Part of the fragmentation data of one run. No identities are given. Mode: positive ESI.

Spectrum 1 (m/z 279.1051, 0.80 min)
strong (>30%): 279.1061 173.0439
medium (5-30%): 249.0538 221.0367 219.0252 209.1540 205.0842 188.0719 174.0421 99.0076

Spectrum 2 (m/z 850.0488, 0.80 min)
strong (>30%): 850.0416 808.0063
medium (5-30%): 809.0040 765.9619 675.9833 656.0089 563.9655 523.9724 319.9336 161.0261

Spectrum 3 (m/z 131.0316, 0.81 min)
strong (>30%): 131.0320
medium (5-30%): 113.9652 113.0627
weak (<5%): 114.1060 113.9931

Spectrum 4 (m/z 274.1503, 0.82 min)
strong (>30%): 91.0396
medium (5-30%): 257.0968 256.9949 251.0463 240.1479 234.0164 231.0370 166.1082 92.0420 75.0428

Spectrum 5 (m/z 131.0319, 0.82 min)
strong (>30%): 131.0304
medium (5-30%): 112.0414

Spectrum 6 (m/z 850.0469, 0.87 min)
strong (>30%): 850.0386 807.9965
medium (5-30%): 809.0023 675.9715 655.9696 508.9467 471.9858 431.9417 229.9212 175.9865

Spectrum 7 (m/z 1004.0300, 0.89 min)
strong (>30%): 943.9888
medium (5-30%): 945.9586 945.0134 923.0151 766.6575 627.9092 552.0590 180.0607 129.0540 84.0810

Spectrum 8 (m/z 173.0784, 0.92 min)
strong (>30%): 173.0781
medium (5-30%): 170.0176 168.9960 131.9925 131.0341 115.0783 109.0980 102.0898

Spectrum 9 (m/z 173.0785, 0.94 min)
strong (>30%): 173.0788 155.1042
medium (5-30%): 167.0037 154.9694 139.0758 132.0104 131.0298

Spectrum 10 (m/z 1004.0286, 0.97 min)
strong (>30%): 943.9889 84.0816
medium (5-30%): 944.9920 922.0073 907.1416 711.0947 604.8140 559.0024 261.1018 226.0701

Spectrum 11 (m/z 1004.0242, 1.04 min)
strong (>30%): 944.9970 943.9883 84.0812
medium (5-30%): 947.0436 945.9910 944.4181 567.9996 474.8003 158.0844
weak (<5%): 872.0045

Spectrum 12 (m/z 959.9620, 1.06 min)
strong (>30%): 959.9681 957.9946
medium (5-30%): 915.8782 825.9852 789.9770 623.0129 491.9019 427.9319 333.9180 129.0472

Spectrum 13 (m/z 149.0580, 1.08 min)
strong (>30%): 149.0597
medium (5-30%): 132.0045 128.9825 106.0365 105.0312 104.0111

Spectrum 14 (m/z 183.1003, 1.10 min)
strong (>30%): 183.0973 159.9702
medium (5-30%): 166.0883 165.0857 155.0693 133.0788 123.0467 116.0015 97.9641 83.0474

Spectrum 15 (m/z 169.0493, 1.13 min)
strong (>30%): 169.0465
medium (5-30%): 128.9853 109.0281 97.9937

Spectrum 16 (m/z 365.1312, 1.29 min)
strong (>30%): 365.1330
medium (5-30%): 347.3126 279.9725 265.1464 206.9179 189.0039

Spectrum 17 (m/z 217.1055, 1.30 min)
strong (>30%): 217.1045
medium (5-30%): 199.0990 175.9841 175.1102 155.1009 99.0778
weak (<5%): 158.9176

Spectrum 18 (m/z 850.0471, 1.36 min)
strong (>30%): 850.0467 807.9971 675.9879
medium (5-30%): 810.0055 809.0009 635.9567 543.9657 431.9408 359.9430 227.9331

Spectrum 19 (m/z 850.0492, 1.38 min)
strong (>30%): 850.0535 808.0044
medium (5-30%): 809.0031 676.9886 675.9983 563.9671 543.9671 451.9578 359.9500 319.9363

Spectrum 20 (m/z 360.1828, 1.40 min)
strong (>30%): 163.0777
medium (5-30%): 337.9779 319.1927 221.1147 219.0287 164.0750 106.0360 105.0385 101.0619
weak (<5%): 340.9886

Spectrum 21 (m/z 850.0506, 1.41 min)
strong (>30%): 808.0052
medium (5-30%): 850.0569 809.0018 675.9722 383.9661 359.9481 320.9211 304.9247 299.9251 290.9388

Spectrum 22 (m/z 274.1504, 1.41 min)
strong (>30%): 157.0630 91.0415
medium (5-30%): 256.1173 239.2033 238.2244 217.1058 211.2042 179.0034 137.1268 126.0742

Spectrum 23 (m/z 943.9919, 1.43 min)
strong (>30%): 943.9948
weak (<5%): 930.1900 718.8129 677.9613 670.7564 644.0012 624.0063 609.9041 573.6707 414.8889

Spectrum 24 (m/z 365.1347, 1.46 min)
strong (>30%): 365.1307
medium (5-30%): 326.1692 326.0257 313.1663 279.1062 267.9588 254.8718 190.1255 113.0626 99.1132

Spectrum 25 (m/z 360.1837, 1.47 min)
strong (>30%): 164.0826 163.0739
medium (5-30%): 354.2544 223.0672 193.0845

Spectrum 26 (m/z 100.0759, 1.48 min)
strong (>30%): 100.0760
medium (5-30%): 96.5091

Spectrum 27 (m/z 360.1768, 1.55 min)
strong (>30%): 163.0763
medium (5-30%): 358.2234 303.1801 275.2064 251.9876 247.1662 247.1294 183.9514 136.0415 105.0313

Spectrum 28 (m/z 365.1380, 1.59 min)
strong (>30%): 365.1390 196.9699
medium (5-30%): 363.1777 347.9610 342.1611 298.1755 237.0600 231.1013 181.0827 99.0423

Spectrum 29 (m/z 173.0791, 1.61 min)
strong (>30%): 173.0773
medium (5-30%): 155.9995 151.0154 133.0185 131.0319 88.0127

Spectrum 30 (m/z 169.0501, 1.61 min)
strong (>30%): 169.0525
medium (5-30%): 154.0227 151.0962 141.0611 141.0427 126.0272 85.0631

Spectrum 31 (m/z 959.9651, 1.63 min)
strong (>30%): 959.9649 957.9869
medium (5-30%): 912.0278 825.9534 673.9414 467.9564 467.7780 438.8264 426.8297 363.9907

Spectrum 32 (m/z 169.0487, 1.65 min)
strong (>30%): 169.0470
medium (5-30%): 109.0672 109.0314

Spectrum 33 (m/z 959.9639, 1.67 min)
strong (>30%): 959.9553 957.9918
medium (5-30%): 805.9753 666.6942 623.8278 620.0093 357.9042 353.9111 349.8256 133.9785

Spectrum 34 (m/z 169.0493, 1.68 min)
strong (>30%): 169.0474
medium (5-30%): 165.0097 152.0982 137.0631 126.0603 126.0312 89.0490
weak (<5%): 151.1023

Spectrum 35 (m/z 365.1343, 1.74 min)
strong (>30%): 365.1392
medium (5-30%): 345.2047 332.3463 305.2513 267.1570 262.8926 258.0877 223.1094 135.1190 100.1200

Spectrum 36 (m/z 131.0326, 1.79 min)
strong (>30%): 131.0335 86.0953
medium (5-30%): 124.9714 120.9766 113.9619 112.9881 97.0233 84.9625

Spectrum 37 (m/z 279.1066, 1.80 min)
strong (>30%): 173.0422 107.0665 101.0625
medium (5-30%): 263.1389 243.2056 205.0868 179.1521 175.1446 155.0996 149.0229

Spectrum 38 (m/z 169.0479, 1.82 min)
strong (>30%): 169.0515
medium (5-30%): 152.1035 141.0529 109.0694

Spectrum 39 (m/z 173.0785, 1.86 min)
strong (>30%): 173.0786
medium (5-30%): 106.9896

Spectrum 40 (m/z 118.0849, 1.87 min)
strong (>30%): 118.0855
medium (5-30%): 118.1234 118.0647
weak (<5%): 118.4873

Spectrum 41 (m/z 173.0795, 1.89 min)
strong (>30%): 173.0771
medium (5-30%): 150.9892 86.0608

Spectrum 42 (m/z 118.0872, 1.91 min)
strong (>30%): 118.0854
medium (5-30%): 99.9472

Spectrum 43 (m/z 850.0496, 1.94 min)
strong (>30%): 850.0484 807.9969
medium (5-30%): 809.0016 675.9717 297.9448
weak (<5%): 694.0005 655.9714 543.9633 252.9127 238.9524

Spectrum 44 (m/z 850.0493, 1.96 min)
strong (>30%): 850.0497 807.9988
medium (5-30%): 809.0055 675.9734 543.9634 348.9805 338.9390 320.9213 319.9394 299.9274

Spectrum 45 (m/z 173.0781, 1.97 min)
strong (>30%): 173.0795 98.9759

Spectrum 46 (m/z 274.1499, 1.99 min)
strong (>30%): 97.1038 91.0381
medium (5-30%): 272.2556 258.1797 233.0753 232.0619 219.0205 197.1201 191.9443 101.0596

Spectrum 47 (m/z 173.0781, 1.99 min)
strong (>30%): 173.0784
medium (5-30%): 162.0032 156.0720 132.9684 131.0300
weak (<5%): 97.0743

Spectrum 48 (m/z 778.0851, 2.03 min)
strong (>30%): 693.9863
medium (5-30%): 737.0474 736.0361 694.9886 639.8862 513.9904 245.9333 235.9743 234.9579 226.9112

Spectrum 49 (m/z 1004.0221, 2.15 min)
strong (>30%): 943.9938 84.0790
medium (5-30%): 944.9938 921.9849 837.8007 832.6010 771.8099 436.8573
weak (<5%): 628.8813 545.5196

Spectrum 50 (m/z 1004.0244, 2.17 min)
strong (>30%): 943.9901
medium (5-30%): 944.9908 922.0127 384.8493 84.0801
weak (<5%): 776.1590 763.1302 715.8463 602.1947 453.9521

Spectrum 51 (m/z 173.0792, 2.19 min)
strong (>30%): 173.0758 150.0150
medium (5-30%): 155.0096 144.0602 136.9274 131.9782 94.0720

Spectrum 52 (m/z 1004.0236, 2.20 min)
strong (>30%): 943.9953
medium (5-30%): 947.0562 945.9814 945.0038 772.9493 518.8339 384.9587 283.0596 86.0985 84.0781

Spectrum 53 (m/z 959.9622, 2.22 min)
strong (>30%): 959.9504
medium (5-30%): 957.7062 938.0049 657.9962 606.6314 387.9073 366.9478 355.9184 329.0616 246.9204

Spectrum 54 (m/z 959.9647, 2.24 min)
strong (>30%): 959.9744 957.9857
medium (5-30%): 958.0499 872.0072 714.8057 485.7676 294.9617 247.9324 228.9079 205.0431

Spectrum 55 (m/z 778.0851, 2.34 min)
strong (>30%): 693.9915
medium (5-30%): 736.0214 615.1230 541.9744 451.3338 429.9661 421.9856 348.0022 293.0963 246.9183

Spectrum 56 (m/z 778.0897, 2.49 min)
strong (>30%): 693.9827
medium (5-30%): 736.0679 736.0353 561.9631 521.9698 441.1456 429.9739 335.9579 243.9380 163.0298

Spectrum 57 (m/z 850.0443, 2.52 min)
strong (>30%): 850.0528 807.9970 675.9805
medium (5-30%): 809.0022 695.9864 656.9832 543.9573 431.9452 328.9683 312.9666

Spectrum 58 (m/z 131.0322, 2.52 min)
strong (>30%): 131.0351
medium (5-30%): 104.0455 86.0906

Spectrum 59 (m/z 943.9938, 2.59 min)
strong (>30%): 944.0010
medium (5-30%): 896.7712 844.9275 773.9932 676.8594 605.2698 507.7779
weak (<5%): 749.7516 726.8128 685.3378

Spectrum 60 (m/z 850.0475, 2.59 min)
strong (>30%): 850.0474 808.0089
medium (5-30%): 808.9979 675.9705 655.9766 563.9534 324.9246 320.9202 319.9353 299.9252

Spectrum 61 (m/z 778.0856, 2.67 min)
strong (>30%): 693.9943 314.9721 297.9325
medium (5-30%): 603.1675 541.9559 521.9763 426.8313 357.9555 353.9557 245.9319

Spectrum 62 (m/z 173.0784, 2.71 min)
strong (>30%): 173.0792
medium (5-30%): 171.0638 150.0173 128.0270 113.0311

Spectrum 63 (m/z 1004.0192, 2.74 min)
strong (>30%): 943.9949
medium (5-30%): 945.0078 944.2358 943.8784 943.7122 922.0074 621.8935 518.0264 458.1632 416.8489

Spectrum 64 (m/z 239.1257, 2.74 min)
strong (>30%): 239.1293 203.1007 161.0806 141.0865 99.1193 97.1024 95.0848
medium (5-30%): 233.0515

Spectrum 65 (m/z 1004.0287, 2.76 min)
strong (>30%): 943.9882
medium (5-30%): 948.9534 946.0386 944.9957 922.0270 407.1164 365.2395 133.9794 86.0928 84.0797

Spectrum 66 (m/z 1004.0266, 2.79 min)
strong (>30%): 943.9864
medium (5-30%): 946.0392 944.9967 879.7885 865.3674 732.9620 539.1877 442.9867 138.0522 84.0813

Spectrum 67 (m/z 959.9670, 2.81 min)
strong (>30%): 959.9655 957.9897
medium (5-30%): 913.2119 855.8115 779.7513 632.2341 558.1237 489.9326 397.0962 316.0373

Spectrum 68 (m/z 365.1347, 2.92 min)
strong (>30%): 365.1379
medium (5-30%): 363.1745 345.1782 251.0897 247.0111 195.9642 195.1010 158.9654 151.0891 141.1636

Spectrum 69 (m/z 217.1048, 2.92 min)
strong (>30%): 217.1078
medium (5-30%): 201.1447 201.1116 199.0943 174.9516
weak (<5%): 192.9568

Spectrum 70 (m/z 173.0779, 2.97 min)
strong (>30%): 173.0797
medium (5-30%): 159.0433 157.1115 150.0219 138.0995

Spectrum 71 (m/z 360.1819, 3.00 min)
strong (>30%): 163.0768
medium (5-30%): 332.1953 301.9390 285.2015 251.0315 238.9864 184.0439 164.0793 149.0612 133.0841

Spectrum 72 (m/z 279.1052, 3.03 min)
strong (>30%): 205.0851 173.0424 149.0264
medium (5-30%): 243.1206 237.1104 221.0749 219.0652 174.0519 164.9312 81.0352

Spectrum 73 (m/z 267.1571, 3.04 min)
strong (>30%): 265.1707 249.1538 242.0415 234.1172 233.1577 212.1342 207.2127 195.0176 143.0712 124.0156

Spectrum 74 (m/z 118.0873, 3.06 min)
strong (>30%): 118.0862
medium (5-30%): 117.1003

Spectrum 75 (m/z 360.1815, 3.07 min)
strong (>30%): 163.0758 102.9704
medium (5-30%): 341.1955 323.1834 285.1207 259.2623 250.0864 235.0595 229.1185 164.0821

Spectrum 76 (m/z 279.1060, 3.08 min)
strong (>30%): 279.1032 173.0426 109.1029
medium (5-30%): 277.1151 258.0426 221.1093 204.0650 164.9255 149.1063 107.0771

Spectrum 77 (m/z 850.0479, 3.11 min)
strong (>30%): 850.0496 807.9982
medium (5-30%): 809.0012 675.9799 543.9590 471.9576 411.9438 299.9293 288.9899 248.9159

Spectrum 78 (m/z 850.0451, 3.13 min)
strong (>30%): 850.0450 807.9996
medium (5-30%): 809.0132 676.9966 675.9796 543.9533 359.9503 299.9357 297.9284 250.9243

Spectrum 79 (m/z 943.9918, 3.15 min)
strong (>30%): 943.9980
medium (5-30%): 874.3212 734.3023 621.1946 600.9418 552.9519 469.8897 430.9066 401.0507 335.2618

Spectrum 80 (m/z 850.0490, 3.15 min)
strong (>30%): 850.0515 807.9942
medium (5-30%): 808.9930 675.9737 655.9813 543.9581 523.9434 451.9651 319.9264 227.9284

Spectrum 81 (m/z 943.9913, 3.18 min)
strong (>30%): 943.9959
medium (5-30%): 763.6371 675.1373 602.3193 462.6736 460.7322 451.4941 384.8926 337.0904 325.1642

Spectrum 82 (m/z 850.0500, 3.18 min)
strong (>30%): 850.0488 808.0004
medium (5-30%): 809.0034 676.9821 675.9880 655.9689 543.9545 523.9393 431.9707 388.9795

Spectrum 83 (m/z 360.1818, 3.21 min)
strong (>30%): 164.0687 163.0728
medium (5-30%): 358.2589 358.2149 315.1584 259.0531 163.0144 160.9265 156.8790 117.0904

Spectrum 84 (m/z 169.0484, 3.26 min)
strong (>30%): 169.0485 151.0963
medium (5-30%): 167.0193 163.0098 151.9477 150.8477 117.0486 108.0423 95.0876 85.0288

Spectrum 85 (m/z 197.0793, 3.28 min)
strong (>30%): 137.0983 107.0839
medium (5-30%): 187.0849

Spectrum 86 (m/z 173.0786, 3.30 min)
strong (>30%): 173.0789
medium (5-30%): 157.0823 150.0113 131.9314 109.1009

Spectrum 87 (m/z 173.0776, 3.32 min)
strong (>30%): 173.0795 143.0718
medium (5-30%): 162.0003 150.0190 131.0351

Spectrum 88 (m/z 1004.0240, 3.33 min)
strong (>30%): 944.0013
medium (5-30%): 945.9858 945.0149 944.9666 914.2404 427.8599 344.8514 263.1042 211.0887 123.9387

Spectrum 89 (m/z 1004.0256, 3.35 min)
strong (>30%): 943.9796
medium (5-30%): 944.9762 593.6807 480.9459 84.0787
weak (<5%): 851.9423 791.1826 765.0972 628.9654 447.8640

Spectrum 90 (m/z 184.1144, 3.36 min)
strong (>30%): 184.1149 161.0963
medium (5-30%): 181.1236 178.9801 167.1067 163.1215 162.1174 123.1163 123.0782 123.0425

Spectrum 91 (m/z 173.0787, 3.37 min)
strong (>30%): 173.0784
medium (5-30%): 165.0084 139.1080 131.9308 127.0784 109.0625 99.0035
weak (<5%): 155.1133

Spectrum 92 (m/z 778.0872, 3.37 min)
strong (>30%): 694.0006
medium (5-30%): 736.0782 736.0259 694.9998 594.2383 561.9733 488.9409 449.9753 297.9357 247.9155

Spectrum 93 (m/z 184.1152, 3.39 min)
strong (>30%): 184.1121 161.1017
medium (5-30%): 160.9614 159.9702 155.0794 144.0918 123.0504 113.9615 109.0990 97.9667

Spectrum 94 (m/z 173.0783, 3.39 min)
strong (>30%): 173.0765
medium (5-30%): 173.1487

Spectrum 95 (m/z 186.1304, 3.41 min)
strong (>30%): 163.1127 163.0226
medium (5-30%): 169.0836 163.0016 162.1013 159.0255 125.0910 125.0295 91.0498
weak (<5%): 145.1028

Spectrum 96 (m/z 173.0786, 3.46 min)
strong (>30%): 173.0759
medium (5-30%): 155.0705 149.9431 139.0765 137.0615 99.0043

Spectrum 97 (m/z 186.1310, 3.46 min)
strong (>30%): 181.1259 163.1148 154.0679
medium (5-30%): 186.1326 169.1258 169.0868 168.9795 143.9567 128.0922 79.0206

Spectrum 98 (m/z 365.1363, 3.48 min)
strong (>30%): 365.1381
medium (5-30%): 317.1881 252.0904 251.0431 242.0499 235.0962 231.0825 183.0327 149.0240 101.0624

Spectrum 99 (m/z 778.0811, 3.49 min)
strong (>30%): 693.9878
medium (5-30%): 737.0482 730.9229 581.8569 399.9794 372.9590 337.9432 301.0116 265.0313 227.0053

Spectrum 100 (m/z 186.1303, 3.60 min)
strong (>30%): 186.1283 163.1145
medium (5-30%): 181.1525 172.0767 171.0894 161.9680 157.1339 145.1061

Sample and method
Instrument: maXis
Study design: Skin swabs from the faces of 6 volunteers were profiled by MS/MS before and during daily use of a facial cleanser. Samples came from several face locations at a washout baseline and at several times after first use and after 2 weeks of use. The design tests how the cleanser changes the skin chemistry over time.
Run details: run type: blank
Study: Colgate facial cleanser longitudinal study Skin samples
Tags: Facial cleanser, skin, temporal
